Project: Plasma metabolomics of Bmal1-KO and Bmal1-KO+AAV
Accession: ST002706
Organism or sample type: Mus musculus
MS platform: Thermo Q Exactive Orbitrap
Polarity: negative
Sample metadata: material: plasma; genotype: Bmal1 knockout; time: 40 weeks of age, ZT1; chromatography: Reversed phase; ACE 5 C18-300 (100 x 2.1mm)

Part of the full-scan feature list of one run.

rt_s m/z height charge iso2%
118 541.024 1.5e5 1 -
118 693.088 1.5e5 1 -
118 124.015 5.5e5 - -
118 503.078 1.8e5 - -
118 379.012 1.4e5 - -
118 548.042 1.1e5 - -
119 296.978 2.7e5 - -
119 419.001 1.7e5 - -
119 312.951 1.5e5 - -
119 173.081 3.3e5 - -
119 306.045 2.8e5 1 -
120 425.018 1.2e5 - -
120 224.979 2.8e5 - -
120 381.030 5.5e5 1 3
120 184.023 3.9e5 - -
120 359.049 1.7e5 - -
120 302.996 1.3e5 - -
120 288.120 1.2e5 - -
120 391.061 1.2e5 - -
120 256.990 1.1e5 1 -
120 279.034 2.4e5 - -
120 203.997 1.5e5 - -
121 90.027 4.3e5 - -
121 111.009 5.9e5 1 -
121 231.062 4.1e5 1 -
121 166.051 8.7e5 - -
121 269.039 2.3e5 - -
121 129.067 2.2e5 - -
121 173.009 1.8e5 - -
121 259.007 2.0e5 - -
122 213.001 2.2e5 - -
122 280.988 1.5e5 - -
122 142.999 1.4e5 1 -
123 160.842 3.3e5 - -
123 162.839 3.2e5 - -
123 145.062 2.1e5 1 -
124 78.985 3.2e5 - -
124 178.978 3.0e5 - -
124 313.065 2.3e5 1 -
124 228.135 1.2e5 - -
124 218.994 6.2e5 1 -
124 208.965 1.4e5 - -
124 325.003 1.2e5 1 10
124 235.984 1.1e5 - -
125 263.020 2.5e5 1 5
125 137.035 7.9e5 1 1
125 90.027 3.6e5 - -
125 131.035 2.0e5 1 -
125 198.038 1.8e5 1 -
126 146.983 1.7e5 - -
127 174.956 8.9e5 - -
127 176.002 4.1e5 1 -
127 201.038 3.7e5 1 -
127 146.939 2.5e5 - -
127 174.002 1.5e5 - -
127 224.999 1.2e5 - -
127 269.088 1.1e5 1 -
127 157.012 7.7e5 1 -
127 190.928 2.5e5 - -
127 198.936 1.2e5 - -
127 187.072 7.1e5 1 1
127 229.083 1.7e5 1 -
127 180.973 1.7e5 - -
127 169.048 1.1e5 - -
128 158.978 2.8e5 - -
128 245.125 1.0e5 - -
128 153.067 2.7e5 1 -
128 125.022 1.4e5 1 -
129 158.046 1.5e5 - -
130 232.046 2.5e5 - -
130 227.017 1.6e5 1 -
130 71.013 2.9e5 1 -
130 172.962 1.8e5 1 -
130 214.035 1.7e5 - -
131 252.996 2.0e5 1 -
131 231.014 1.1e5 1 -
131 284.125 1.0e5 1 -
132 162.839 8.7e5 1 32
132 129.019 3.1e5 1 -
132 185.056 5.1e5 - -
132 215.067 2.1e5 1 -
133 251.028 4.9e5 1 -
133 173.082 1.0e5 - -
134 241.033 2.4e5 1 -
134 215.054 8.6e5 1 2
134 217.020 1.1e5 1 12
134 232.998 4.2e5 - -
134 239.015 4.0e5 1 -
135 202.965 2.9e5 - -
135 283.103 2.1e5 1 -
135 188.017 2.1e5 - -
135 187.001 1.8e5 1 -
135 160.998 7.0e5 - -
135 297.056 4.8e5 1 -
135 162.996 2.4e5 - -
135 275.062 1.5e5 1 -
135 261.007 1.5e5 1 -
135 349.081 1.0e5 - -
135 245.043 3.1e5 1 6
135 259.998 2.4e5 - -
136 291.040 4.5e5 - -
136 215.073 8.7e5 1 -
136 175.025 2.9e5 - -
136 214.077 2.6e5 - -
136 90.027 3.7e5 - -
136 382.098 1.0e5 1 -
136 312.109 2.3e5 1 -
136 418.140 1.4e5 - -
136 333.051 1.9e5 1 -
136 119.035 1.0e5 - -
137 220.939 2.1e5 - -
137 96.969 1.6e5 - -
137 180.016 1.4e5 - -
137 287.046 1.0e5 - -
137 389.187 8.5e5 1 4
137 304.098 6.1e5 1 -
137 256.116 4.2e5 1 -
137 217.119 3.2e5 1 -
137 265.092 1.8e5 - -
137 228.135 1.0e5 - -
137 318.087 1.5e5 - -
137 258.092 4.1e5 1 -
137 576.282 3.7e5 1 -
137 191.013 3.6e5 1 -
137 276.103 2.7e5 1 -
137 219.009 4.0e5 1 -
137 445.187 1.5e5 1 -
137 128.072 1.4e5 - -
138 276.017 2.9e5 1 -
138 160.061 2.5e5 - -
138 221.066 2.4e5 1 -
138 361.106 2.1e5 1 18
138 491.193 1.6e5 - -
138 204.981 1.4e5 - -
138 310.150 1.2e5 1 -
138 187.072 1.1e5 - -
138 145.050 5.4e5 1 -
138 202.072 1.8e5 - -
138 283.164 2.7e5 1 -
138 96.969 1.6e5 - -
138 188.046 1.1e5 - -
139 165.023 2.0e5 - -
139 215.032 1.8e5 - -
139 462.240 5.3e5 1 5
139 102.957 1.9e5 - -
139 244.067 1.6e5 1 14
139 357.177 1.4e5 1 -
139 355.126 1.3e5 1 -
139 181.012 1.2e5 1 -
139 145.014 1.1e5 - -
140 272.089 6.7e5 1 3
140 226.083 4.3e5 1 2
140 266.062 2.8e5 1 -
140 242.101 1.4e5 - -
140 262.060 2.0e5 1 8
140 260.045 3.3e5 - -
140 151.040 3.2e5 1 -
140 377.150 1.9e5 1 -
140 169.050 4.1e5 1 -
140 180.973 1.9e5 - -
141 178.977 1.9e5 - -
141 283.127 1.2e5 1 -
141 216.099 6.6e5 1 -
141 201.038 2.0e5 1 -
141 222.044 1.5e5 1 -
141 198.038 6.7e5 1 -
141 174.956 5.3e5 1 1
141 330.130 1.7e5 1 -
142 242.064 1.8e5 - -
142 256.080 4.9e5 1 -
142 88.040 4.7e5 - -
142 283.091 1.7e5 - -
142 158.978 1.5e5 1 13
142 266.025 1.1e5 - -
142 147.066 5.0e5 - -
142 96.969 1.7e5 - -
143 162.996 1.3e5 - -
143 160.842 2.4e5 - -
143 162.839 2.2e5 - -
143 189.032 1.8e5 - -
143 297.056 1.1e5 1 -
143 231.045 1.1e5 - -
143 202.964 1.1e5 - -
143 247.073 4.3e5 1 -
143 291.040 1.1e5 1 -
144 120.038 4.2e5 - -
144 77.054 2.9e5 - -
144 270.059 1.6e5 1 -
144 102.027 1.0e5 - -
144 105.044 3.0e5 - -
144 305.018 1.0e5 - -
144 261.052 7.9e5 - -
144 264.000 1.7e5 - -
145 249.007 8.1e5 1 -
145 90.027 3.1e5 - -
145 142.051 1.9e5 - -
145 274.987 1.1e5 - -
146 287.957 1.5e5 - -
146 259.002 1.8e5 - -
146 201.996 1.2e5 - -
146 397.036 4.0e5 1 -
146 273.003 3.4e5 1 -
146 288.965 2.3e5 1 -
146 391.019 1.9e5 1 -
146 221.006 1.5e5 - -
146 271.093 1.9e5 - -
146 216.944 1.6e5 - -
146 310.947 1.2e5 - -
146 236.968 1.1e5 - -
147 279.009 7.9e5 1 -
147 294.973 1.6e5 - -
147 200.972 1.8e5 - -
147 203.031 2.7e5 - -
147 174.978 5.7e5 - -
147 300.991 3.7e5 1 -
147 206.988 3.7e5 - -
147 176.974 2.1e5 - -
147 139.001 2.0e5 - -
147 215.066 1.7e5 - -
147 196.959 1.0e5 - -
148 245.024 1.6e5 - -
148 229.033 1.3e5 - -
148 265.030 2.8e5 - -
149 286.140 2.6e5 - -
149 299.063 1.4e5 - -
149 103.012 1.0e5 - -
149 160.842 2.0e5 - -
149 162.839 1.9e5 - -
150 291.040 2.0e5 - -
150 231.045 1.8e5 1 -
150 245.043 1.2e5 - -
150 232.998 3.2e5 1 -
150 297.056 2.2e5 1 -
150 202.964 1.7e5 - -
150 187.001 1.0e5 - -
150 160.998 4.6e5 1 35
150 215.073 3.5e5 1 -
150 90.027 3.3e5 - -
150 215.053 5.2e5 1 -
150 239.015 2.2e5 1 -
150 168.030 1.6e5 - -
150 188.017 1.5e5 1 -
151 124.040 1.4e5 - -
151 283.103 1.2e5 1 -
151 190.928 1.4e5 - -
151 311.086 7.3e5 1 1
151 146.939 1.6e5 - -
152 147.066 4.8e5 1 -
152 325.065 1.7e5 1 -
152 297.070 1.6e5 1 -
152 208.137 1.5e5 - -
153 201.124 1.2e5 - -
153 140.150 6.8e5 1 -
153 201.087 1.1e5 - -
153 121.044 4.8e5 1 -
153 365.120 2.0e5 - -
153 160.061 1.7e5 - -
153 145.062 2.4e5 - -
153 245.012 1.5e5 - -
153 185.317 1.5e5 - -
153 155.046 1.4e5 - -
153 102.056 1.2e5 - -
154 220.939 2.7e5 - -
154 183.041 2.6e5 - -
154 184.792 1.6e5 - -
154 112.040 1.2e5 - -
154 331.126 1.0e5 - -
154 187.061 6.5e5 - -
154 131.035 2.2e5 - -
154 394.105 1.7e5 1 -
154 221.032 1.5e5 - -
154 269.018 1.3e5 - -
154 657.267 3.7e5 1 -
154 160.842 2.5e5 - -
154 686.221 2.1e5 1 -
154 315.014 1.8e5 - -
154 310.929 1.3e5 - -
154 175.025 1.1e5 - -
155 243.015 4.9e5 - -
155 162.839 2.3e5 - -
155 123.056 2.0e5 - -
155 461.090 1.4e5 - -
155 162.077 1.4e5 - -
155 416.076 1.0e5 1 -
155 321.031 3.9e5 - -
155 215.032 3.0e5 - -
155 96.969 1.6e5 - -
155 144.067 1.0e5 - -
155 602.298 5.6e5 1 8
155 96.960 2.5e5 - -
155 517.209 2.1e5 1 -
155 631.251 2.0e5 1 -
156 270.034 1.4e5 - -
156 338.133 1.8e5 1 -
157 113.024 6.1e5 1 3
157 260.045 4.2e5 - -
157 276.017 3.2e5 1 -
157 265.989 1.0e5 - -
157 136.107 3.5e5 - -
157 576.282 2.4e5 1 7
157 377.150 2.4e5 1 -
157 361.106 2.1e5 1 -
157 111.009 1.5e5 - -
157 178.996 1.4e5 - -
157 236.059 1.3e5 - -
157 547.329 8.2e5 1 5
157 199.078 2.8e5 1 -
157 85.029 1.3e5 - -
157 491.193 1.1e5 1 -
158 462.240 5.9e5 1 5
158 142.051 2.3e5 1 -
158 244.067 1.9e5 - -
158 187.072 1.5e5 - -
158 96.969 1.4e5 - -
158 128.072 1.3e5 - -
158 266.062 3.8e5 - -
158 188.046 1.3e5 - -
158 283.164 2.7e5 1 -
158 167.082 1.1e5 1 -
159 144.030 2.6e5 1 -
159 96.960 2.5e5 - -
160 257.028 1.2e5 1 -
160 174.017 1.0e5 - -
161 179.056 8.4e5 1 -
161 92.928 6.1e5 - -
161 102.956 5.5e5 - -
161 94.925 4.1e5 - -
161 217.029 3.6e5 - -
161 225.061 2.8e5 1 -
161 215.066 2.0e5 - -
161 104.954 1.9e5 - -
161 143.035 1.5e5 - -
161 119.035 1.2e5 - -
161 174.077 2.6e5 - -
161 242.101 1.5e5 - -
162 90.027 3.0e5 - -
162 159.041 2.4e5 1 -
163 217.029 3.4e5 - -
163 269.088 2.6e5 1 -
163 146.983 1.6e5 - -
164 196.984 1.3e5 - -
165 286.140 1.7e5 1 -
165 158.046 1.6e5 - -
166 164.058 3.0e5 1 -
166 255.989 1.2e5 1 -
166 171.041 3.6e5 1 -
167 300.016 1.0e5 1 -
167 190.072 1.4e5 1 -
168 192.981 1.0e5 - -
169 158.925 2.8e5 - -
170 150.983 1.2e5 - -
170 201.038 3.9e5 1 -
170 174.002 1.4e5 - -
171 224.999 1.5e5 - -
171 157.012 8.0e5 - -
171 202.108 2.7e5 1 -
171 360.127 1.4e5 1 -
172 292.140 6.9e5 - -
174 137.035 3.6e5 1 -
175 222.044 3.0e5 - -
175 194.049 1.5e5 1 3
176 147.066 4.3e5 1 -
176 96.969 1.6e5 - -
179 219.081 1.2e5 1 -
179 358.059 1.0e5 - -
180 96.969 1.4e5 - -
181 347.109 1.4e5 1 -
181 331.078 1.3e5 - -
181 111.020 4.9e5 - -
181 200.056 2.2e5 - -
181 110.024 1.2e5 - -
181 357.055 8.7e5 - -
181 359.109 1.9e5 1 -
181 306.058 1.5e5 - -
181 411.115 1.1e5 1 -
181 379.037 4.5e5 - -
182 167.046 1.9e5 - -
182 96.969 1.4e5 - -
182 137.035 2.0e5 1 -
184 204.124 1.6e5 1 -
184 320.092 1.3e5 - -
186 160.044 1.0e5 - -
186 286.141 4.0e5 1 -
187 353.049 1.5e5 1 -
189 202.108 4.3e5 1 -
189 360.128 2.0e5 - -
190 94.925 6.6e5 - -
190 217.029 3.8e5 - -
190 225.061 2.5e5 - -
190 269.087 1.4e5 1 -
190 138.020 5.8e5 1 -
190 189.088 2.5e5 - -
190 186.052 1.6e5 1 -
190 206.007 1.2e5 1 -
190 162.982 1.0e5 - -
191 227.053 1.9e5 1 -
191 229.032 1.2e5 1 -
191 251.015 1.3e5 1 -
192 167.035 5.7e5 1 1
192 186.041 3.2e5 1 -
